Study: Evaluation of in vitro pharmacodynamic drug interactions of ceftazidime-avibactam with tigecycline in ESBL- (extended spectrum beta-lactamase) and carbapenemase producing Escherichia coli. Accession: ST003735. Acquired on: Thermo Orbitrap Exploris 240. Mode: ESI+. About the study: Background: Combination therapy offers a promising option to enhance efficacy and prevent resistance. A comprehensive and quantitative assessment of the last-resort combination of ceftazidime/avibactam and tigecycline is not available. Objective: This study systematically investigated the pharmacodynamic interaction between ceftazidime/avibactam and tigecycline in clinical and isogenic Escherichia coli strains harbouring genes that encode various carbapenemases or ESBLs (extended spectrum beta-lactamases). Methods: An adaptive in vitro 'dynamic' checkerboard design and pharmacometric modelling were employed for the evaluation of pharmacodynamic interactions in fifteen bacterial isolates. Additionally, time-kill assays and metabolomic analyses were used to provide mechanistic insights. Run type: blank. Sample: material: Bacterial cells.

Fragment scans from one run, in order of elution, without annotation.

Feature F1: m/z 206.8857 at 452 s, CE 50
(79.0266, 370)
(122.9251, 999)
(164.0572, 384)
(203.0299, 382)

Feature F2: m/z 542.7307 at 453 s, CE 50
(116.2467, 458)
(122.9244, 999)
(160.1513, 411)
(224.6658, 511)
(228.4035, 882)
(228.4324, 931)
(289.6039, 391)

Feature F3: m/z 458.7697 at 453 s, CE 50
(108.0161, 310)
(122.9240, 514)
(228.4096, 999)

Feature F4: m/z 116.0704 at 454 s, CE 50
(70.0650, 999)
(116.0705, 223)

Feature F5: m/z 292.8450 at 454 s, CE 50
(60.1880, 209)
(147.3871, 164)
(228.4113, 999)
(230.2793, 159)

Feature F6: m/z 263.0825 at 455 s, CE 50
(59.5656, 54)
(70.0650, 999)
(220.1554, 42)
(228.4178, 228)

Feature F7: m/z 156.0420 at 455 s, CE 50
(83.0602, 175)
(93.0444, 131)
(110.0711, 999)
(137.8187, 118)
(156.0423, 141)

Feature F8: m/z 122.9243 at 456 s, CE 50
(57.0529, 999)
(105.0738, 905)

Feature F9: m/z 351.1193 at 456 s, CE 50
(68.5829, 346)
(73.3995, 367)
(73.4333, 335)
(85.2201, 407)
(97.2709, 377)
(137.5243, 331)
(147.9016, 365)
(228.4166, 999)
(260.1754, 388)
(334.3587, 386)

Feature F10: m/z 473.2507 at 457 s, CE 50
(73.0646, 446)
(77.0764, 502)
(84.4242, 455)
(122.6603, 455)
(164.6357, 463)
(228.4164, 999)

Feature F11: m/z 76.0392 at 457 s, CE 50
(50.9947, 653)
(58.0653, 999)
(61.0655, 735)
(70.6213, 733)

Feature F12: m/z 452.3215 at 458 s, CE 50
(61.3195, 95)
(69.3719, 112)
(89.0597, 159)
(120.3728, 90)
(128.9112, 100)
(188.9812, 97)
(228.4177, 999)
(280.4732, 99)
